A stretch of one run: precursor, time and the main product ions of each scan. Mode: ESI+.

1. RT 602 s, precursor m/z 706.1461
706.1506|100  704.5242|13  704.4689|14  703.5023|10  657.8514|10  655.4760|9  652.7638|8  621.4346|8  495.2517|10  313.2051|8  233.1773|15  191.1006|18  157.1021|9  117.0906|15

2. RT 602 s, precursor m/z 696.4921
696.4907|100  694.9611|27  694.1451|23  694.0116|22  693.4739|23  693.3603|34  649.7612|20  554.3747|25  495.2981|17  447.3093|25  309.2905|25  274.1886|22  267.1764|33  179.1034|16

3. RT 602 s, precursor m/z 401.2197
399.3564|5  399.3082|100  352.6746|21  282.2824|5  235.0965|4

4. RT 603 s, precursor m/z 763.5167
763.5096|11  759.5850|7  732.8287|9  707.5258|7  706.4943|8  613.9389|8  495.2676|11  460.8024|6  370.3351|6  335.1614|9  259.1402|6  115.0737|8  101.0721|100  98.0720|16

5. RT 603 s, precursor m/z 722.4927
720.8303|6  718.9971|5  686.4386|32  685.4370|100  664.4577|14  663.4532|19  608.3951|6  607.3885|9  552.3248|4  551.3309|14  495.2679|12  440.2092|6  439.2061|9  383.1422|13

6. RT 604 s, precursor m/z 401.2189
399.3062|100  399.2542|8  391.2072|12  354.1704|17  353.6834|28  353.1859|11  352.6768|25  323.1258|5  262.0457|7  233.0141|6  173.0801|6  126.9570|5  117.9578|9  115.9623|17

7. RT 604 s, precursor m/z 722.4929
720.8250|4  686.4385|27  685.4366|100  664.4588|11  663.4540|29  608.3850|4  607.3934|13  551.3310|13  496.2672|6  495.2650|14  439.2051|12  383.1434|5  327.0751|5

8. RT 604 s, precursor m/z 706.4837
706.4843|100  704.6580|8  704.5044|13  703.4630|9  691.4259|8  675.4831|8  663.4984|11  499.5950|9  495.2607|9  409.2638|10  389.2672|11  322.2120|11  186.1247|9  82.0421|8

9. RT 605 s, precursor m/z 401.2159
399.3123|100  368.0090|10  353.7064|7  353.6795|8  352.6804|31  344.6602|6  337.9860|6  282.2836|8  264.0265|7  177.9788|8  147.1143|5  123.0760|6  117.9617|8  116.9703|7

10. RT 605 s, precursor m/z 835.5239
833.5901|10  833.2286|9  832.9018|8  831.5557|4  780.4783|4  750.0213|4  441.0081|4  390.3129|6  174.0738|6  173.0768|100  172.1013|4  111.1176|4

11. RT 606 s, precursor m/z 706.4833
706.4844|100  704.0251|7  703.1312|7  690.4792|6  583.3748|6  551.8056|6  438.2772|8  409.2654|8  395.0419|6  236.0987|6  215.1469|7  190.9031|7  157.1184|7  117.0903|11

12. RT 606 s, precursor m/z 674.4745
674.4696|100  671.6044|10  671.5206|14  613.3604|10  604.5488|14  603.5502|24  583.8894|12  583.3711|10  554.3717|10  451.3506|13  417.3095|20  361.2355|12  221.1182|11  173.0779|14

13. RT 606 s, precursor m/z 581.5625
581.5692|71  579.3016|10  578.5664|13  578.4697|11  564.5558|27  563.5421|11  344.3408|15  343.3301|64  327.3090|12  326.3069|59  325.3223|53  297.2964|10  283.2845|31  282.2787|100

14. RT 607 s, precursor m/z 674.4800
674.4724|100  672.4772|7  672.0062|8  671.6635|7  671.5193|9  592.0456|6  524.3416|6  426.9439|11  377.2495|7  361.2364|18  314.0692|7  312.3019|7  247.0624|7  211.0248|7

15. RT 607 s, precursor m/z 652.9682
652.9634|100  650.5782|8  650.4905|18  649.9817|13  649.4431|8  587.2974|7  584.5154|7  489.0681|7  487.1949|8  395.3289|9  333.2050|7  268.0902|7  215.1676|10  177.0820|7

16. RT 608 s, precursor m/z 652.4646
652.4559|100  650.5734|17  650.5056|12  650.4374|17  649.9864|34  649.5701|16  649.4229|18  649.3025|14  524.3426|13  443.3313|13  208.0655|12  195.8717|12  158.9837|12  99.1139|14

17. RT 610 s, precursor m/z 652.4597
652.4609|100  650.7280|12  650.5441|12  650.4493|25  650.3713|10  649.4714|15  609.0740|10  424.2037|8  411.1954|9  346.6906|12  311.2970|20  299.2196|9  239.1508|13  211.1000|11

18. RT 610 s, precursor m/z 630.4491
630.4501|100  627.9662|12  627.5829|7  595.2245|7  590.9984|7  587.1946|7  493.9835|8  460.1711|7  418.3496|7  313.2863|8  313.2540|8  309.9263|7  237.1120|9  78.9720|8

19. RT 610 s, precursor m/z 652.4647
652.4617|100  650.0026|17  649.7841|9  649.6556|11  649.3772|11  599.7304|14  496.3315|11  416.2998|9  367.3248|9  344.1490|10  311.3019|11  308.1490|10  278.1733|13  150.9990|9

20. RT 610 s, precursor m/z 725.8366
725.8342|43  723.9997|14  723.5509|19  723.3126|17  686.4440|44  685.4373|100  685.3723|10  679.4723|16  663.4283|16  653.1846|10  493.3290|9  489.3385|14  351.2317|11  297.1958|10

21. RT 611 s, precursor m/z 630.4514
630.4478|100  628.5395|17  627.5416|13  627.3262|16  416.2662|9  335.2067|10  332.9019|9  311.2960|12  309.3395|11  298.9098|9  245.0956|9  213.0400|9  211.0900|9  137.0591|10

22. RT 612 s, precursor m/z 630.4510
630.4487|100  628.5318|11  628.4688|15  627.3433|19  445.3197|11  339.1301|11  307.3195|11  279.6886|11  278.9286|11  275.9536|11  251.1189|12  247.8346|11  229.1919|14  89.0568|11

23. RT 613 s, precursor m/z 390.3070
390.3090|100  348.9587|5  335.1799|5  332.8613|4  331.1125|4  330.1815|6  323.1476|4  281.1349|6  244.9913|6  113.0580|5  107.0726|6

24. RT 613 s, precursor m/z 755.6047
755.5977|100  753.8443|8  753.5044|8  753.0170|9  739.5076|8  739.2620|7  629.4075|8  590.4934|10  432.9574|7  379.1807|7  345.1336|10  262.1839|9  217.1078|8  87.0453|10

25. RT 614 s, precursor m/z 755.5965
755.6038|100  752.5836|7  752.5374|9  752.4969|6  752.1897|9  670.9543|5  521.2326|6  279.1591|6  273.9785|7  272.1721|6  249.1331|6  237.1115|5  228.8830|5  216.0514|6

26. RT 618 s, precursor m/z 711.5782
711.5756|100  709.4725|5  708.5131|5  707.5059|4  706.3419|5  641.5125|5  604.7725|6  541.3485|5  451.4255|4  353.0044|5  283.1106|5  203.0628|4  196.1362|4  152.0633|4

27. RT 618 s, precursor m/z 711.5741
711.5745|100  710.0020|4  709.7278|6  709.5681|3  709.4876|6  708.4929|5  626.0408|3  407.2552|4  397.1947|4  312.0742|3  305.8866|5  217.1066|3  117.0897|6  108.0859|4

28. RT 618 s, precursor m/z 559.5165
559.5220|100  557.4771|9  514.2571|9  473.0472|8  363.2199|10  319.2074|8  305.1320|9  299.3067|8  279.2804|8  230.0715|8  158.8879|8  143.0735|12  137.0530|11  127.0385|8

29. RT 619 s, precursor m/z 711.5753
711.5714|100  709.9975|11  709.5735|8  709.4970|19  709.3153|7  708.9586|13  708.4990|9  708.4536|15  671.9829|8  667.4729|7  604.2576|10  365.1446|9  235.1628|14  195.8056|7

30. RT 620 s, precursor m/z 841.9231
841.9160|100  840.2698|8  840.2272|13  840.0795|19  839.6660|12  838.9075|17  838.2156|15  837.8925|8  837.5621|12  583.3904|12  505.3109|10  447.3135|7  255.1649|8  174.0801|8

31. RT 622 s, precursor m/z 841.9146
841.9169|100  840.2933|10  839.9534|14  838.5900|8  838.2289|20  837.5686|14  833.5457|9  829.0721|9  789.2043|8  536.0093|8  525.3517|24  486.3679|9  283.1479|10  137.0586|8

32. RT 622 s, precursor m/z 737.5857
737.5907|100  735.2402|14  734.9008|11  734.8331|14  681.2091|8  661.4633|10  520.3382|8  513.3603|9  513.2695|9  426.2749|10  390.3029|8  343.0917|9  163.0357|8  117.0902|14

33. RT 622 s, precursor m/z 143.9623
131.9611|89  123.9644|4  121.9661|100  99.0550|6

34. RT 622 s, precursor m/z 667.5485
667.5483|100  665.4219|10  665.3364|10  664.4347|10  656.4344|7  594.3297|7  430.9866|8  378.3389|7  285.2862|8  283.2632|15  273.1825|8  206.1324|7  175.1408|7  115.9680|8

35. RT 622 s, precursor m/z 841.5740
841.5787|100  839.9366|17  839.6779|13  839.5732|11  839.0233|16  838.2363|40  837.9048|28  828.2740|15  726.5089|13  622.0424|12  559.5298|16  526.3593|11  525.8720|12  257.1610|19

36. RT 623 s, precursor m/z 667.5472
667.5513|100  665.4451|5  665.0106|5  664.4673|6  663.9760|4  551.6918|4  548.4374|5  267.8553|5  218.1046|4  195.8077|6  190.9040|4  186.1207|4  148.9535|4  117.0902|4

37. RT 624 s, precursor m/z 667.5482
667.5508|100  665.5535|5  665.4328|5  665.3326|4  664.5283|3  664.4617|7  427.9594|4  364.7787|3  321.1865|3  319.2030|4  311.2993|5  283.2628|8  217.1080|5  185.9964|3

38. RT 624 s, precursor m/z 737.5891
737.5905|100  735.5763|17  735.1855|10  734.8268|14  567.3059|9  554.3774|12  455.3031|13  387.2335|10  365.7488|9  313.7007|13  308.2050|10  233.1732|11  179.1013|9  166.1289|11

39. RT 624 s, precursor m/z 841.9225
841.9189|100  839.9313|8  839.6607|12  839.5641|21  838.5878|12  838.2158|7  837.8733|9  784.2164|8  726.1738|9  447.2909|7  305.8710|7  217.1033|8  186.1245|7  157.1126|11

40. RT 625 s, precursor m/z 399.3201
397.2940|23  397.1806|16  387.0032|12  378.9984|36  378.0042|100  369.0039|16  367.9947|48  359.9957|13  358.9807|16  347.9923|13  336.9892|14  133.9748|14  118.9588|12  115.9609|15

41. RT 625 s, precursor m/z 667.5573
667.5500|100  665.5345|17  665.3675|15  664.4940|21  623.0200|9  554.3616|9  316.8312|10  311.2962|18  283.2655|19  173.0803|12  151.9468|11  137.0610|8  125.0909|8  115.0785|11

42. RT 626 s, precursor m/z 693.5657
693.5600|100  559.5065|13  540.0027|11  518.8377|8  508.9435|9  431.1971|10  418.3311|11  396.3456|8  381.2045|10  321.2387|8  309.2766|15  295.2023|11  267.1085|9  239.1321|7

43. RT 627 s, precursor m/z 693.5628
693.5658|100  691.5623|20  690.9851|10  668.0234|9  667.1152|9  627.2737|11  555.8726|10  355.2815|9  312.9184|8  311.2913|14  309.2749|9  253.1021|8  229.9349|8  181.0844|9

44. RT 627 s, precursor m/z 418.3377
418.3412|100  416.2968|17  336.7407|9  323.0910|8  305.0582|6  281.1377|8  235.0152|6  227.2025|7  215.0884|6  209.0764|7  198.9654|7  188.0252|7  140.0245|13  132.9845|10

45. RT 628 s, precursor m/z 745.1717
743.4678|83  743.0071|100  741.9859|79  725.8246|74  554.3663|76  484.7953|83  438.2908|90  429.2913|71  401.2234|86  391.2639|90  387.2393|81  383.2552|74  223.0455|69  186.1259|69

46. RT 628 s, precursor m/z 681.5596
681.5627|100  679.6539|8  679.3100|10  677.4820|13  637.3826|10  636.9115|10  527.3935|9  468.3218|12  335.2128|9  307.7040|11  299.0555|8  217.0063|13  161.0917|8  127.1064|9

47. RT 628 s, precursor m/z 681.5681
681.5696|100  679.5035|5  679.4454|5  679.3234|6  678.5242|6  663.5046|5  648.4205|7  619.0049|6  593.0906|5  512.2932|5  496.3224|6  416.2645|5  309.2093|6  234.9335|5

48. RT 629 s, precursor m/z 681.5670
681.5658|100  675.2192|5  622.9340|5  565.3638|5  496.3433|6  425.1781|5  400.2638|5  286.8641|6  282.1689|6  251.0063|7  249.1304|6  248.1721|5  143.1047|5  95.0863|5

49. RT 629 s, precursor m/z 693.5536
693.5634|100  691.4763|10  631.9962|7  526.7616|8  444.0339|8  401.0298|8  397.0084|7  360.2240|8  341.2551|7  310.2820|7  225.9657|7  224.1079|8  184.8852|7  87.0426|10

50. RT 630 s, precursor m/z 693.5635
693.5639|100  691.5462|17  691.4735|9  690.4989|6  668.5104|6  659.6554|8  628.5642|6  509.3075|7  409.1942|6  341.1882|6  267.0916|6  158.9612|6  154.9718|7  117.0891|11

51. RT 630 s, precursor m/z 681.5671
681.5627|100  679.4661|10  678.9803|9  645.2488|7  583.4020|7  532.3776|10  430.2692|6  419.1769|7  409.2598|6  401.9872|9  373.0279|5  283.1097|5  149.0907|7  139.0715|6

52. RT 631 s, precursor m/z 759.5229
759.5214|100  757.2258|11  749.2509|11  747.0878|11  741.7241|12  630.4772|10  554.3763|17  517.9475|11  431.2809|10  383.2621|10  347.1321|10  223.1096|11  195.1094|10  101.0725|14
